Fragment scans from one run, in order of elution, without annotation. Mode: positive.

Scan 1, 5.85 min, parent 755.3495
peak_mz,abundance
253.191,10
259.190,7
455.240,8
459.278,8
562.616,6
575.296,9
631.315,6
693.355,10
694.337,11
695.315,17
696.319,8
751.403,24
752.279,7
752.347,8
752.391,15
753.370,67
753.500,100
755.347,64

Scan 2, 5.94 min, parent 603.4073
peak_mz,abundance
89.061,8
99.080,9
121.064,9
147.115,18
213.186,19
214.186,13
229.193,8
409.266,9
467.297,9
482.290,10
529.303,13
556.363,14
556.854,14
557.370,9
561.356,9
564.922,9
601.392,20
603.404,100

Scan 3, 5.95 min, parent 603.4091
peak_mz,abundance
121.096,9
133.087,6
147.114,13
213.185,10
229.197,8
241.038,6
287.233,5
288.242,6
289.216,8
319.244,8
346.252,6
409.263,6
527.316,6
529.314,9
556.361,8
556.867,14
601.386,15
603.409,100

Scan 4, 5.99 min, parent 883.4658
peak_mz,abundance
190.048,6
257.248,8
265.141,6
559.283,7
573.489,6
588.415,8
701.333,13
763.518,12
780.935,6
782.531,27
783.536,9
803.558,8
804.566,7
827.429,6
879.526,6
881.400,10
881.523,8
883.464,100

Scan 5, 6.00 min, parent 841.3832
peak_mz,abundance
165.124,5
213.158,5
279.211,14
399.265,7
479.223,5
481.253,6
484.372,5
541.276,5
659.326,6
661.323,6
719.499,8
722.380,5
759.554,17
760.545,7
781.354,18
783.385,8
839.439,78
841.384,100

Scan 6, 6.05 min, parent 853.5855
peak_mz,abundance
135.081,3
144.076,2
254.177,2
261.129,2
323.276,2
337.933,2
397.107,2
438.921,2
475.768,2
515.430,3
562.393,2
720.860,2
793.355,2
793.396,2
822.327,2
850.549,2
850.641,3
853.588,100

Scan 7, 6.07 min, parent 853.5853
peak_mz,abundance
117.092,2
159.111,3
178.130,4
182.098,1
230.197,2
235.174,1
242.198,1
330.271,2
352.274,2
421.228,3
472.276,2
489.315,2
675.276,2
795.403,2
839.619,2
850.642,2
851.391,2
853.589,100

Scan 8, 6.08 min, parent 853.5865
peak_mz,abundance
109.098,2
118.079,2
187.118,2
301.230,2
335.254,1
365.189,1
421.246,1
495.280,1
704.951,1
738.411,2
772.156,2
849.559,2
849.637,2
850.631,2
851.541,5
851.588,3
851.706,1
853.588,100

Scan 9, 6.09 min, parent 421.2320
peak_mz,abundance
95.084,6
109.100,6
139.086,5
139.115,4
146.980,5
203.045,5
218.974,4
221.050,6
227.203,11
321.144,15
397.140,4
404.329,5
415.177,8
418.338,7
419.181,16
419.233,14
419.273,16
421.227,100

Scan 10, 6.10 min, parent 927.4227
peak_mz,abundance
95.051,6
169.120,5
177.115,6
235.141,5
305.229,6
365.250,11
542.570,7
627.328,6
669.894,6
804.464,6
807.373,7
848.629,8
849.671,7
865.414,6
867.407,20
925.439,19
925.547,8
927.422,100

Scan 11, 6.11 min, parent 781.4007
peak_mz,abundance
185.137,11
195.111,10
281.224,13
423.253,13
483.289,13
541.301,12
543.308,13
601.328,13
603.317,11
644.012,16
661.343,17
721.383,30
722.359,11
723.356,24
776.889,12
779.410,53
779.460,18
781.399,100

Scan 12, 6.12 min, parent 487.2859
peak_mz,abundance
89.053,8
97.064,6
131.084,12
149.133,6
271.155,6
273.105,7
287.248,7
438.292,15
438.793,6
439.291,6
445.384,6
453.275,7
464.864,7
470.376,8
484.356,7
484.397,6
485.299,11
487.284,100

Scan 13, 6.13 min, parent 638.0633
peak_mz,abundance
102.067,31
133.085,100
137.041,31
177.112,36
178.116,31
247.206,74
265.165,62
291.234,37
329.827,34
347.172,31
451.232,64
495.253,40
517.289,59
592.382,45
631.068,56
635.341,55
636.364,36
638.055,59

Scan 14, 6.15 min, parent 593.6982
peak_mz,abundance
85.101,71
89.059,76
121.062,51
124.078,43
133.086,91
199.122,56
221.138,58
235.133,54
243.149,56
291.231,37
301.841,53
355.230,59
357.245,39
451.233,50
495.247,37
588.031,56
590.364,38
593.702,100

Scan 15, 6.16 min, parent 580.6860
peak_mz,abundance
85.100,80
89.058,84
121.061,52
124.081,32
127.150,43
133.085,75
144.075,40
166.091,37
177.113,66
188.106,33
199.122,30
210.119,39
232.134,54
291.232,55
333.211,31
451.243,41
578.861,30
579.022,100

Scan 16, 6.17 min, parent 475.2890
peak_mz,abundance
89.059,13
133.085,19
177.112,9
227.201,93
228.204,20
472.278,7
475.288,100

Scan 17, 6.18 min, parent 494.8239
peak_mz,abundance
89.058,8
133.086,9
177.115,5
183.172,7
227.201,100
228.207,13

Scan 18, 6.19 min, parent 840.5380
peak_mz,abundance
227.201,4
228.200,2
229.207,1
639.352,3
836.585,1
837.505,6
838.006,4
838.488,2
838.522,2
840.539,100

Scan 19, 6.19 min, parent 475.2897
peak_mz,abundance
85.097,4
89.059,6
133.086,10
155.093,3
183.169,3
227.201,65
228.203,8
473.303,4
475.289,100

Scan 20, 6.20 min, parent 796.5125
peak_mz,abundance
227.198,2
595.331,3
792.561,3
793.478,7
793.979,5
794.485,2
796.513,100

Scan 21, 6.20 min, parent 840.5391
peak_mz,abundance
227.200,4
639.357,2
836.587,1
837.512,2
837.999,1
840.539,100

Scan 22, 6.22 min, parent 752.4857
peak_mz,abundance
227.200,1
551.304,3
749.450,5
749.951,4
750.453,2
752.486,100

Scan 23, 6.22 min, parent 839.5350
peak_mz,abundance
89.059,1
133.087,1
227.200,5
228.204,2
639.356,1
835.587,2
836.590,2
837.501,1
837.995,1
839.535,100

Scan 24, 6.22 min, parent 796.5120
peak_mz,abundance
227.201,2
595.330,4
793.479,2
793.982,1
796.513,100

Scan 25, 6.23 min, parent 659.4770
peak_mz,abundance
89.059,5
133.085,7
227.200,100
228.204,16
641.448,9
659.478,16

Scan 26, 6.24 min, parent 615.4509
peak_mz,abundance
89.059,5
133.085,7
227.200,100
228.204,17
597.421,18
598.425,5
615.451,19

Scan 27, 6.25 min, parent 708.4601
peak_mz,abundance
507.277,3
705.422,2
708.459,100

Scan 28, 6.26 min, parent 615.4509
peak_mz,abundance
133.084,4
227.200,100
228.204,14
597.422,16
598.425,6
615.451,20

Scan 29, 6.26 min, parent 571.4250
peak_mz,abundance
227.200,100
228.204,15
553.395,15
571.424,8

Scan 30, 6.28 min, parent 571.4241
peak_mz,abundance
89.059,4
133.085,5
227.200,100
228.203,15
553.395,14
571.423,7

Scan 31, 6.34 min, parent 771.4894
peak_mz,abundance
89.060,2
131.087,2
169.106,2
184.105,1
227.195,1
233.177,2
243.123,2
248.209,2
265.178,2
273.131,2
331.177,2
375.212,2
384.250,2
419.228,2
523.269,2
685.376,4
768.489,1
771.489,100

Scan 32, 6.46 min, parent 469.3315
peak_mz,abundance
95.084,8
96.093,6
119.082,4
121.063,5
137.094,5
159.117,7
179.107,5
189.165,7
208.181,4
217.158,5
235.177,5
272.180,5
317.214,6
329.165,5
423.325,8
466.819,5
467.263,11
469.333,100

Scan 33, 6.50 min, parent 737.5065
peak_mz,abundance
117.064,2
133.086,6
147.115,5
188.105,3
207.126,2
234.140,2
285.273,2
532.669,2
555.300,2
575.980,3
603.823,2
617.323,2
655.459,2
677.342,3
680.379,3
735.394,6
735.446,12
737.506,100

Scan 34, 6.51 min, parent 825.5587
peak_mz,abundance
325.293,7
326.284,7
367.274,7
463.278,19
523.295,8
524.351,9
643.356,12
703.355,13
708.491,9
763.388,20
764.392,8
795.365,7
803.392,7
821.522,18
823.406,68
823.515,11
823.583,8
825.557,100

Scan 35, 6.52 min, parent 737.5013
peak_mz,abundance
124.034,2
133.087,4
143.102,2
149.134,2
498.684,2
617.331,2
619.390,2
655.421,2
677.327,4
679.395,2
684.184,2
700.076,3
722.451,2
734.475,2
734.550,2
735.395,12
735.444,6
737.505,100

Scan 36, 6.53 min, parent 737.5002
peak_mz,abundance
89.058,6
131.085,5
199.156,4
355.237,4
367.280,5
377.246,5
419.799,4
593.572,5
605.343,6
615.441,8
619.371,4
655.489,6
677.361,5
710.116,4
734.501,6
735.391,34
735.462,16
737.506,100

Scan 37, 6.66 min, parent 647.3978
peak_mz,abundance
81.072,7
93.072,7
135.117,8
147.115,8
162.135,8
172.138,8
175.130,8
211.042,7
228.204,7
283.262,10
285.189,7
325.277,11
345.281,12
465.323,9
510.338,10
527.027,7
645.424,16
647.400,100

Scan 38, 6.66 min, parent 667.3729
peak_mz,abundance
133.085,9
227.200,23
325.275,8
326.282,10
427.277,13
486.325,7
487.303,7
546.346,15
547.325,23
548.329,8
605.371,11
607.345,26
608.342,11
622.019,8
663.463,9
664.456,11
665.400,39
667.371,100

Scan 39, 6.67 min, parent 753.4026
peak_mz,abundance
87.045,10
212.149,6
307.259,8
421.239,6
453.291,12
511.331,6
513.326,7
539.650,6
573.348,17
633.361,17
691.406,7
693.383,23
694.368,12
749.470,25
750.473,18
751.430,15
751.512,14
753.403,100

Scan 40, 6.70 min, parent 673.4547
peak_mz,abundance
85.101,6
88.037,8
132.092,7
145.099,7
159.082,6
169.096,7
184.075,12
187.147,5
227.202,5
243.150,7
359.329,7
392.239,9
461.259,7
626.040,7
671.394,7
671.456,11
671.533,6
673.448,100

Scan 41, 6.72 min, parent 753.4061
peak_mz,abundance
80.950,5
99.079,9
157.124,9
158.121,6
193.114,6
271.249,7
347.205,6
513.323,13
555.346,6
573.339,19
631.366,9
633.362,6
634.364,14
693.396,16
694.385,13
751.425,28
751.512,24
753.402,100

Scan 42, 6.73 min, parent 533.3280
peak_mz,abundance
89.057,14
103.033,6
142.025,8
177.112,11
180.095,6
204.084,6
227.201,29
255.232,38
256.237,9
271.192,7
303.101,6
310.200,6
396.168,7
397.154,7
530.319,20
531.298,22
531.387,100
533.328,48

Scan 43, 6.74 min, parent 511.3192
peak_mz,abundance
89.058,20
93.091,5
95.083,5
117.092,13
175.132,7
177.083,6
186.129,11
193.195,6
227.200,66
228.210,13
255.230,59
256.233,19
264.288,5
377.216,9
448.284,10
500.323,11
509.382,11
511.321,100

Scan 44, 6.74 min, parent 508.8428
peak_mz,abundance
87.046,5
102.069,6
117.095,6
133.085,15
142.031,15
166.088,11
199.129,8
227.201,100
233.153,6
254.120,6
255.235,41
256.231,5
284.850,6
327.193,9
378.221,8
388.262,10
470.177,6
507.284,7

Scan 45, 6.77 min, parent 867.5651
peak_mz,abundance
117.861,1
131.086,1
133.088,1
175.136,1
255.233,6
256.235,4
274.138,1
573.358,1
578.245,1
623.320,1
628.451,1
639.336,1
640.361,1
808.457,1
863.614,4
864.531,1
864.622,3
867.567,100

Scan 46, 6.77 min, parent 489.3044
peak_mz,abundance
116.955,4
126.979,4
145.061,5
149.130,4
188.101,4
191.174,4
211.204,7
227.200,5
228.199,4
255.231,26
256.236,10
309.667,5
373.208,5
419.222,5
441.306,4
455.352,5
487.361,73
489.306,100

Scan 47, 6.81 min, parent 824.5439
peak_mz,abundance
255.233,2
256.235,2
595.331,2
596.340,1
820.579,1
824.543,100

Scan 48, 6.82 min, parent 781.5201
peak_mz,abundance
779.514,100
781.521,12

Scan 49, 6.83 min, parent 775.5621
peak_mz,abundance
89.060,5
133.084,6
255.231,100
256.234,17
757.532,8
775.561,31

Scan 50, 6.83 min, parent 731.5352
peak_mz,abundance
89.058,6
255.231,100
256.235,18
713.510,5
731.530,14

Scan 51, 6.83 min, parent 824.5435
peak_mz,abundance
188.104,1
255.233,3
256.233,2
453.461,2
595.333,3
596.337,2
735.491,2
820.586,3
822.516,3
824.542,100

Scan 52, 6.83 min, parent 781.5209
peak_mz,abundance
779.514,100
781.520,11

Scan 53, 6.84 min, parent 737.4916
peak_mz,abundance
735.488,100
737.494,10

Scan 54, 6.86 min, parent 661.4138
peak_mz,abundance
121.102,1
201.164,1
255.233,2
256.233,1
257.239,2
264.273,1
330.246,1
407.186,1
433.201,2
451.218,2
452.206,1
585.356,2
603.410,9
604.414,2
652.141,1
658.416,1
659.860,2
661.415,100

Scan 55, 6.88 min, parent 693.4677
peak_mz,abundance
691.461,100
693.468,10

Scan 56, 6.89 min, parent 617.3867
peak_mz,abundance
227.925,9
243.941,5
245.939,9
247.933,6
289.941,9
311.949,4
331.955,7
351.960,9
393.971,11
413.978,6
415.972,4
455.986,4
475.993,7
477.987,7
540.008,22
558.016,7
559.384,6
617.389,100

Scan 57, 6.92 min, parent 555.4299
peak_mz,abundance
255.232,100
256.236,17
537.402,14
538.404,4
555.432,6

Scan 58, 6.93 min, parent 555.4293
peak_mz,abundance
89.060,5
255.231,100
256.236,18
537.398,15
538.404,6
555.426,8

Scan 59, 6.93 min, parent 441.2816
peak_mz,abundance
109.098,2
111.117,3
135.118,2
163.142,3
175.147,2
187.058,2
213.072,2
227.194,2
255.228,3
300.147,3
305.154,3
333.217,2
393.661,3
395.327,2
398.065,3
422.372,3
438.801,3
441.282,100

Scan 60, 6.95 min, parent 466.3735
peak_mz,abundance
255.233,100
256.236,23
449.347,9
466.371,5

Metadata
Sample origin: Homo sapiens
Acquired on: maXis impact HD
Preparation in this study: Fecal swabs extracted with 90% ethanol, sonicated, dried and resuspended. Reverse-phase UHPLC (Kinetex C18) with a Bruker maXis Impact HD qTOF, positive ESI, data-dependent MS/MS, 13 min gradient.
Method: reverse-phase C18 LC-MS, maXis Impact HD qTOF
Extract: 90% ethanol-water
Material: stool (fecal swab)
Study: American Gut Phase 1 - Metabolomics
